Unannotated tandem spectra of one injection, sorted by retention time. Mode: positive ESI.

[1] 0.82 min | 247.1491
- 91.0541 5
- 93.0691 14
- 95.0890 6
- 106.0355 7
- 110.0762 5
- 122.0295 7
- 124.1133 55
- 125.1196 4
- 127.0400 8
- 132.0434 7
- 133.0443 5
- 178.0540 37
- 190.0509 11
- 232.1005 40
- 247.1492 100

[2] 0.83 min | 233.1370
- 91.0541 11
- 92.0564 14
- 93.0651 12
- 106.0247 12
- 107.0315 3
- 110.0969 17
- 110.9752 7
- 111.0961 5
- 119.0478 39
- 124.0382 14
- 136.0788 4
- 147.0451 100
- 148.0521 6
- 185.1173 5
- 190.0551 3

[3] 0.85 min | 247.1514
- 91.0518 14
- 93.0678 39
- 95.0825 7
- 105.0622 7
- 106.0279 15
- 108.0825 9
- 122.0470 7
- 124.1133 100
- 125.1126 23
- 146.0654 8
- 156.0905 9
- 163.0421 9
- 178.0543 22
- 190.0531 11
- 203.0697 11
- 232.0961 19

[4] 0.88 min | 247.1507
- 91.0536 6
- 93.0700 20
- 96.0799 3
- 98.0898 3
- 121.0269 5
- 124.1124 46
- 125.1160 4
- 144.0811 2
- 232.1008 3
- 247.1468 100

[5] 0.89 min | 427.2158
- 117.0351 6
- 118.0348 8
- 124.1121 10
- 125.1191 6
- 144.0822 4
- 145.0292 32
- 146.0373 5
- 147.0449 5
- 149.0643 7
- 163.0471 4
- 177.0562 100
- 188.0741 23
- 207.1102 5
- 229.0990 5
- 236.0595 6
- 247.1501 4
- 248.1272 12
- 262.1429 19
- 265.1569 39
- 279.0284 4
- 282.0207 4
- 287.1121 4
- 290.1441 7
- 317.1828 4
- 343.1659 6
- 420.1541 5
- 424.1986 21
- 425.1930 8

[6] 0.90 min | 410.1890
- 91.0511 10
- 93.0684 21
- 110.0972 32
- 111.1031 4
- 121.0288 7
- 146.0633 4
- 163.0435 6
- 188.0745 4
- 248.1303 100
- 249.1389 14

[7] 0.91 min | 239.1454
- 98.9739 11
- 108.0193 12
- 120.0797 13
- 123.0424 5
- 124.1116 12
- 141.0523 6
- 145.0275 8
- 151.0412 100
- 152.0469 12
- 178.0945 5
- 200.0474 7
- 222.1184 8

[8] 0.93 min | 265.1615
- 89.0365 3
- 108.0829 3
- 117.0350 37
- 118.0395 3
- 121.0303 25
- 126.0928 3
- 145.0291 100
- 146.0341 7
- 149.0620 25
- 177.0577 34

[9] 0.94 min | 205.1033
- 91.0529 5
- 115.0553 17
- 116.0599 3
- 117.0611 12
- 118.0664 100
- 119.0702 8
- 130.0647 12
- 131.0697 5
- 132.0812 43
- 142.0661 25
- 143.0742 53
- 144.0820 29
- 146.0621 63
- 147.0646 10
- 155.0608 5
- 159.0944 21
- 160.0783 4
- 170.0633 16

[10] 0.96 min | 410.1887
- 91.0527 8
- 93.0688 19
- 110.0964 23
- 121.0285 13
- 248.1305 100
- 249.1357 13

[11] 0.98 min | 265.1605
- 89.0378 5
- 91.0507 3
- 117.0337 42
- 121.0282 35
- 122.0325 3
- 126.0944 4
- 134.0353 5
- 145.0294 100
- 146.0334 8
- 149.0599 18
- 177.0572 47

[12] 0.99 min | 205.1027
- 91.0533 4
- 115.0553 17
- 116.0627 4
- 117.0631 13
- 118.0659 100
- 119.0702 6
- 130.0659 15
- 131.0713 3
- 132.0808 36
- 142.0662 23
- 143.0734 31
- 144.0807 29
- 145.0858 4
- 146.0615 50
- 147.0630 9
- 155.0635 5
- 159.0925 7
- 160.0780 3
- 170.0619 14
- 188.0750 5

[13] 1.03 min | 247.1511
- 91.0520 14
- 92.0567 4
- 93.0683 40
- 94.0699 4
- 95.0843 6
- 106.0277 5
- 121.0274 6
- 124.1135 100
- 125.1150 9

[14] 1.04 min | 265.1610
- 89.0370 4
- 117.0341 41
- 118.0384 6
- 121.0291 30
- 126.0927 3
- 134.0374 5
- 145.0298 100
- 146.0316 7
- 149.0612 23
- 150.0647 3
- 177.0577 43
- 178.0596 7

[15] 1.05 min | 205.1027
- 91.0533 4
- 115.0551 23
- 117.0625 10
- 118.0656 100
- 119.0680 10
- 130.0666 17
- 132.0814 23
- 142.0667 21
- 143.0732 34
- 144.0816 28
- 146.0622 46
- 155.0625 4
- 159.0937 8
- 170.0632 12
- 188.0740 5

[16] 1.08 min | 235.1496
- 91.0503 15
- 106.0315 3
- 119.0500 88
- 120.0767 9
- 147.0455 100
- 148.0506 16
- 179.0629 3
- 219.1222 3
- 233.1249 7

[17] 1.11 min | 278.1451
- 91.0545 57
- 93.0683 100
- 94.0726 43
- 110.0938 58
- 121.0321 50
- 136.0649 33
- 140.1073 44
- 145.0281 30
- 146.0537 15
- 147.0475 55
- 151.0477 56
- 221.0863 44
- 263.1210 22

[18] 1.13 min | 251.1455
- 89.0370 4
- 117.0347 25
- 135.0445 53
- 136.0479 6
- 145.0299 42
- 163.0412 100
- 164.0432 9

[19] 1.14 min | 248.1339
- 89.0388 9
- 91.0527 10
- 93.0690 30
- 107.0490 4
- 110.0975 11
- 117.0340 42
- 121.0277 24
- 124.1117 12
- 135.0452 57
- 145.0294 45
- 163.0416 100
- 208.9539 4
- 232.1023 11
- 234.1023 6
- 248.1355 28

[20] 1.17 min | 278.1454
- 91.0506 46
- 93.0675 67
- 94.0693 9
- 110.0935 55
- 120.0766 8
- 121.0250 9
- 136.0602 28
- 140.1082 18
- 147.0461 16
- 149.0035 11
- 151.0424 100
- 162.0356 9
- 168.0791 11
- 176.0812 12
- 177.0583 26
- 218.1100 13
- 221.0832 39
- 233.1354 9

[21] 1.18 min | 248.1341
- 89.0422 5
- 91.0501 28
- 93.0679 86
- 110.0942 27
- 118.0708 8
- 121.0279 100
- 122.0332 14
- 124.1071 15
- 130.0878 8
- 131.0612 6
- 135.0441 9
- 145.0236 7
- 146.9767 6
- 151.0463 7
- 160.0345 5
- 163.0430 9
- 178.0553 16
- 190.0508 5
- 232.1022 18

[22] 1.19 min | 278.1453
- 91.0531 22
- 93.0673 53
- 94.0725 6
- 110.0971 35
- 121.0286 5
- 140.1064 25
- 145.0571 6
- 147.0439 7
- 151.0407 100
- 163.0436 7
- 176.0303 6
- 177.0589 10
- 186.0561 7
- 206.0574 5
- 208.0939 6
- 221.0790 12

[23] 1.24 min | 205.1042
- 91.0529 4
- 115.0550 21
- 116.0591 4
- 117.0634 10
- 118.0668 100
- 119.0697 9
- 130.0655 17
- 132.0818 36
- 142.0672 23
- 143.0732 33
- 144.0817 27
- 145.0840 3
- 146.0620 52
- 147.0648 5
- 155.0626 3
- 159.0937 9
- 170.0635 10
- 188.0736 4

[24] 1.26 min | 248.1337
- 91.0525 34
- 93.0687 41
- 94.0761 2
- 95.0458 4
- 108.0805 4
- 110.0967 54
- 111.1051 4
- 117.0388 3
- 121.0297 66
- 122.0297 7
- 135.0568 3
- 160.0422 10
- 178.0465 7
- 179.0578 2
- 190.0488 7
- 218.0511 2
- 232.1025 11
- 233.0975 3
- 248.1315 100

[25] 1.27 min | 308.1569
- 91.0540 21
- 92.0555 10
- 93.0687 54
- 110.0961 8
- 124.1126 47
- 125.0652 8
- 137.0556 6
- 149.0536 11
- 153.0607 4
- 181.0519 38
- 182.0532 6
- 293.1288 5
- 308.1545 100

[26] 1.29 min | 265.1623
- 89.0366 4
- 117.0351 47
- 118.0381 3
- 121.0302 6
- 134.0374 5
- 145.0310 100
- 146.0329 7
- 149.0616 29
- 177.0584 46
- 178.0600 5

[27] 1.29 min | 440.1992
- 91.0528 4
- 93.0689 11
- 110.0972 16
- 151.0402 13
- 278.1414 100
- 279.1444 20

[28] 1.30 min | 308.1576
- 91.0523 46
- 93.0686 82
- 94.0725 11
- 110.1029 18
- 117.0305 9
- 120.0869 8
- 121.0988 8
- 124.1121 100
- 125.1219 7
- 127.0881 9
- 131.0540 7
- 145.0340 10
- 153.0554 8
- 163.0349 12
- 181.0514 68
- 182.0568 18
- 192.9976 13
- 227.0781 10
- 234.1123 7
- 251.0953 8
- 270.2496 6

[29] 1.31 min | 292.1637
- 91.0513 23
- 93.0672 60
- 95.0567 4
- 100.0763 7
- 110.0912 6
- 119.0485 18
- 120.0830 4
- 121.0250 6
- 124.1132 100
- 125.1182 11
- 126.0840 6
- 136.0648 4
- 140.0645 11
- 147.0475 24
- 148.0452 10
- 151.0422 34
- 164.1204 5
- 168.0619 11
- 169.1386 6
- 175.0400 8
- 207.0792 7
- 218.1176 4
- 273.1275 4
- 277.0985 5

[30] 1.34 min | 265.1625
- 89.0367 5
- 117.0342 49
- 118.0370 4
- 121.0297 17
- 134.0356 6
- 145.0307 100
- 146.0324 7
- 149.0611 28
- 177.0572 47
- 178.0608 3

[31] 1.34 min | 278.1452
- 91.0526 14
- 93.0683 32
- 110.0964 22
- 140.1087 4
- 145.0302 2
- 147.0461 3
- 151.0415 58
- 152.0461 5
- 278.1415 100

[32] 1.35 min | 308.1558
- 91.0545 10
- 92.0554 3
- 93.0692 41
- 110.0946 5
- 112.0812 4
- 119.0484 4
- 123.0389 5
- 124.1131 100
- 125.1146 15
- 140.0705 4
- 142.1201 3
- 145.0290 4
- 147.0453 4
- 153.0536 3
- 168.0712 4
- 181.0518 30
- 182.0527 4
- 308.1513 71

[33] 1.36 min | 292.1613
- 91.0527 20
- 92.0596 4
- 93.0701 27
- 95.0830 5
- 108.0804 6
- 110.0710 6
- 119.0505 8
- 120.0642 4
- 124.1129 100
- 125.1205 8
- 147.0471 44
- 149.0473 5
- 151.0411 48
- 152.0561 6
- 160.0499 5
- 167.0392 7
- 192.0719 6
- 207.0598 5
- 228.1105 4
- 273.1250 6
- 274.1569 7
- 276.1198 3
- 277.1331 12

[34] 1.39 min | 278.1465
- 91.0527 24
- 92.0565 3
- 93.0691 45
- 110.0956 24
- 111.0987 5
- 140.1080 5
- 151.0411 100
- 152.0448 8

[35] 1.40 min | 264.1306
- 91.0540 4
- 108.0808 10
- 117.0343 15
- 121.0300 100
- 122.0320 5
- 126.0923 12
- 145.0290 18
- 149.0615 17
- 163.0415 4
- 177.0573 29
- 178.0578 4

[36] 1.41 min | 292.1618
- 91.0510 10
- 92.0554 4
- 93.0687 31
- 94.0707 10
- 96.0854 4
- 100.0716 6
- 101.0607 4
- 119.0457 9
- 120.0743 3
- 123.0460 4
- 124.1121 100
- 125.1165 4
- 128.1178 4
- 145.0333 5
- 147.0443 46
- 148.0451 6
- 151.0405 40
- 160.0559 17
- 163.0583 3
- 175.0337 6
- 177.0637 4
- 192.0753 3
- 206.9498 4
- 207.0666 4
- 222.0787 4
- 235.1502 5
- 273.1159 7
- 277.1322 5

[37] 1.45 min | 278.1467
- 91.0531 24
- 93.0694 46
- 110.0968 35
- 140.1079 10
- 151.0414 100
- 152.0455 7

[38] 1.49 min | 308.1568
- 91.0523 29
- 92.0580 3
- 93.0686 57
- 94.0681 5
- 110.0381 4
- 110.0955 29
- 111.0987 6
- 125.0623 4
- 140.0446 3
- 145.0300 4
- 147.0461 5
- 153.0549 10
- 181.0516 100
- 182.0546 14
- 251.0971 4
- 270.2809 4
- 305.1591 5
- 306.1655 4

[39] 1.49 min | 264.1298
- 91.0529 6
- 117.0333 45
- 118.0448 4
- 120.0826 5
- 121.0305 20
- 122.0362 3
- 126.0932 5
- 145.0293 100
- 146.0312 8
- 149.0617 25
- 177.0577 50
- 178.0609 5
- 248.1254 3
- 262.1452 3

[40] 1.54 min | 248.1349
- 91.0526 38
- 92.0566 7
- 93.0684 62
- 108.0803 3
- 110.0970 55
- 111.1012 3
- 120.0478 5
- 121.0292 100
- 122.0314 14
- 147.0460 4

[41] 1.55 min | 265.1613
- 89.0361 6
- 117.0345 37
- 118.0356 5
- 145.0294 100
- 146.0326 5
- 149.0613 28
- 177.0565 51

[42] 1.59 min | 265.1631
- 89.0373 4
- 117.0345 41
- 134.0358 5
- 145.0304 100
- 146.0324 7
- 149.0603 24
- 177.0571 61
- 178.0598 5

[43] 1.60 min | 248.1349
- 91.0533 41
- 92.0538 3
- 93.0679 70
- 94.0737 6
- 108.0802 3
- 110.0968 70
- 111.0965 5
- 121.0287 100
- 122.0319 12

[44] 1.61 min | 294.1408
- 91.0546 7
- 93.0682 10
- 108.0212 4
- 108.0805 14
- 110.0972 7
- 119.0491 8
- 124.1126 13
- 126.0916 4
- 147.0448 42
- 148.0485 6
- 151.0418 100
- 152.0450 10
- 167.0347 8
- 292.1581 21

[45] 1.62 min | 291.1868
- 91.0540 9
- 93.0680 13
- 108.0818 4
- 119.0489 24
- 124.1126 27
- 125.1132 3
- 138.0546 9
- 147.0455 100
- 148.0502 13
- 151.0399 28
- 167.0372 3
- 217.1339 4
- 218.1214 11
- 291.1877 8

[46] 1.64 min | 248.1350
- 91.0532 23
- 92.0576 3
- 93.0690 37
- 94.0704 3
- 110.0955 30
- 111.0949 4
- 121.0296 56
- 122.0295 9
- 248.1316 100

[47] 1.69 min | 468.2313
- 93.0696 2
- 123.0425 1
- 124.1130 20
- 125.1155 2
- 137.0253 1
- 140.1079 1
- 145.0299 1
- 177.0567 5
- 191.0367 1
- 219.0328 1
- 247.1434 1
- 248.1280 2
- 249.0420 1
- 278.1423 1
- 290.1532 2
- 304.1554 1
- 305.1644 3
- 306.1741 18
- 307.1766 8
- 308.1831 1
- 332.1679 1
- 349.1913 1
- 373.1880 1
- 434.2078 1
- 466.2125 4
- 468.2242 100

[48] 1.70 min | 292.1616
- 91.0531 14
- 93.0691 23
- 94.0664 8
- 95.0636 4
- 110.0768 9
- 121.0320 4
- 124.1124 100
- 125.1139 17
- 136.0736 7
- 147.0452 22
- 151.0406 25
- 157.0879 4
- 175.0384 5
- 192.0424 4
- 218.1132 6
- 275.1345 6
- 277.1343 8

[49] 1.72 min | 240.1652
- 91.0475 3
- 92.0555 3
- 96.0762 3
- 98.9755 2
- 101.0606 8
- 110.9826 2
- 122.0977 18
- 123.1097 3
- 124.1157 2
- 128.1034 3
- 128.9818 1
- 140.1068 39
- 141.1210 2
- 158.1218 3
- 231.0213 4
- 240.1623 100

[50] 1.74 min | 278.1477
- 91.0535 34
- 93.0692 53
- 94.0726 4
- 110.0965 39
- 151.0424 100
- 152.0457 9

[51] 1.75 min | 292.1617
- 91.0537 15
- 93.0686 40
- 95.0864 4
- 110.0995 6
- 119.0520 4
- 124.1129 100
- 125.1172 12
- 144.0241 3
- 147.0465 13
- 151.0405 18
- 156.1022 4
- 183.1548 4
- 218.1223 6
- 275.1372 4
- 277.1346 6

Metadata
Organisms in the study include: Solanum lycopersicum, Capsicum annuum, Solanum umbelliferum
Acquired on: micrOTOF-Q II
Extract: ethyl acetate:methanol:water 2:2:1
Material: stem
Project: 3D Nightshades MTQ
Accession: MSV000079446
